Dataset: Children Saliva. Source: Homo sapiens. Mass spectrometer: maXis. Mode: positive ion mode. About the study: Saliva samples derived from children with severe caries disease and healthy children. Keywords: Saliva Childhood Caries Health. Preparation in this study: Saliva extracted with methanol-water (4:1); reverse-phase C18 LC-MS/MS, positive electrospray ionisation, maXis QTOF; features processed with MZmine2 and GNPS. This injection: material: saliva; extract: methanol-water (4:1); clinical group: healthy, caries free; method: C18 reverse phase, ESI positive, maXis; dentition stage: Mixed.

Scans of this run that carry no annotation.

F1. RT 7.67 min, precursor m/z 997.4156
114.1386 47
151.0145 43
227.0416 74
260.0160 211
288.0042 41
288.0230 60
290.0163 50
304.0110 658
305.0162 128
306.0143 148
331.0236 403
332.0368 50
333.0314 65
441.2111 58
472.2003 206
473.1945 45
497.2659 72
497.3594 55
499.2100 999
500.2106 506
501.1960 92
521.1899 205
521.3387 40
522.1934 97
523.1829 55
524.2031 50
712.3938 55
900.9178 46

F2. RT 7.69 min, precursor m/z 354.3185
95.0144 75
97.1031 61
101.0003 100
111.1151 71
113.0754 93
115.0571 92
129.0756 117
147.0858 58
161.1025 122
181.1909 147
213.2048 74
227.0400 86
231.2164 84
253.1363 108
266.2420 59
273.2209 81
286.2637 88
311.2428 180
313.2998 182
314.3064 82
331.2525 64
331.3030 999
331.3381 118
332.3017 117
336.3246 83
337.2800 131
352.2876 65
354.3146 790

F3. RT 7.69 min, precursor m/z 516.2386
123.1138 257
160.0390 317
207.0630 278
213.8870 215
239.2342 207
255.9866 249
267.2711 330
273.1128 223
288.0239 218
291.0887 289
304.0138 446
331.0188 451
337.2023 359
347.1426 406
380.3466 283
403.2018 852
419.2306 254
428.3855 218
439.2712 341
444.3904 677
446.3967 999
459.2723 795
460.2787 307
472.2073 228
481.3433 262
499.2163 598
500.2209 294
513.3445 268

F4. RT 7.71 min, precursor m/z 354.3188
107.0490 72
113.0835 102
117.0676 82
121.0663 80
148.0789 69
151.1493 74
155.1057 89
155.1808 63
169.1025 75
189.1624 75
213.1258 75
249.1819 78
266.2395 72
293.2747 67
295.2829 101
311.3282 94
312.3350 105
313.2543 79
313.2909 269
331.3021 999
332.2678 57
332.3095 140
334.1893 123
337.2345 63
337.2923 71
349.3163 110
352.2650 101
354.3205 738

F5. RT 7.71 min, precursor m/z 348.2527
163.1535 135
164.0619 135
180.0615 454
208.0937 225
237.2171 160
273.2621 160
274.2354 117
279.0902 130
297.0443 209
298.1131 171
307.2855 74
329.2773 115
329.3490 164
348.2501 999

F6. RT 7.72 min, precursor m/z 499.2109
97.0648 195
123.0388 176
125.0961 199
127.1140 148
185.0258 206
187.0267 308
201.1546 144
225.1185 185
227.0467 162
256.0121 292
288.0164 287
304.0087 999
313.0103 299
329.1210 199
333.1385 241
347.2884 230
385.2021 158
438.1909 223
455.1802 192
472.1867 179
475.4315 139
481.3945 155
483.3848 209
496.3045 162
496.3749 153
497.2307 146
497.2760 373
497.3008 519

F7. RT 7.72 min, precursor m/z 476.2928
95.0887 132
109.0719 147
120.9959 241
136.1075 136
217.1400 140
234.1567 195
251.0441 459
284.2883 144
289.2141 130
291.0759 186
292.0940 199
306.2776 157
307.1022 333
338.2344 145
347.1402 396
348.1106 132
379.2327 121
401.2714 180
401.3157 126
403.2028 492
419.2317 216
434.3037 176
458.3607 128
459.2635 999
460.2600 310
461.2704 163
474.3752 144
476.2975 147

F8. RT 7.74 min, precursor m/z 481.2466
80.9500 136
85.0623 149
123.0432 146
125.0801 106
152.0851 76
183.0686 144
185.2091 130
191.1879 106
194.9890 118
196.1070 136
197.1232 108
260.9313 55
283.1194 108
335.2213 55
363.2139 122
381.3365 39
399.2873 89
408.1537 41
409.3370 82
420.4449 41
435.3501 81
437.3903 84
438.2205 120
441.2764 98
454.2599 134
478.5016 117
479.3346 204
481.2457 999

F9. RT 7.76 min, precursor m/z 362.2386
85.1009 35
99.1094 45
138.1316 41
140.1173 58
177.0172 38
177.1607 32
185.0577 650
186.0600 100
190.0497 32
203.0670 65
226.0904 35
243.0998 185
244.0846 33
244.2652 53
267.2650 59
268.2754 146
269.2882 37
273.1469 999
274.1506 162
284.2894 47
286.2664 31
315.2959 46
331.2015 35
342.3081 236
343.3123 64
362.2374 73

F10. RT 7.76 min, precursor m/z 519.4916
123.1171 502
162.9515 140
175.0173 79
178.1635 76
181.0434 91
221.0362 70
224.1667 88
259.1281 84
280.1057 84
281.1189 479
325.1736 90
334.1852 81
380.4044 97
381.3025 339
391.1900 81
403.2012 88
426.3686 126
433.3786 84
440.8148 90
444.3774 275
445.3865 174
446.3876 243
454.3557 81
478.2995 108
481.2471 78
500.3409 82
517.3163 101
517.4655 999

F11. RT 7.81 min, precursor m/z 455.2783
80.9471 52
122.9857 44
177.0452 43
184.9008 50
215.0199 38
215.0734 223
216.0716 35
227.1144 56
245.1562 74
263.1959 35
264.1909 64
267.2739 46
285.2452 56
289.1011 190
329.1750 280
330.1729 44
345.1606 420
346.1715 49
395.3036 44
396.3492 33
398.1840 35
401.2241 970
401.3433 35
402.2274 167
403.0737 40
453.3198 85
453.4103 53
455.2802 999

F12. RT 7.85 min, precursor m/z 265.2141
85.1002 120
165.0841 138
177.0932 632
220.0876 114
247.1077 198
249.2206 224
265.2163 999
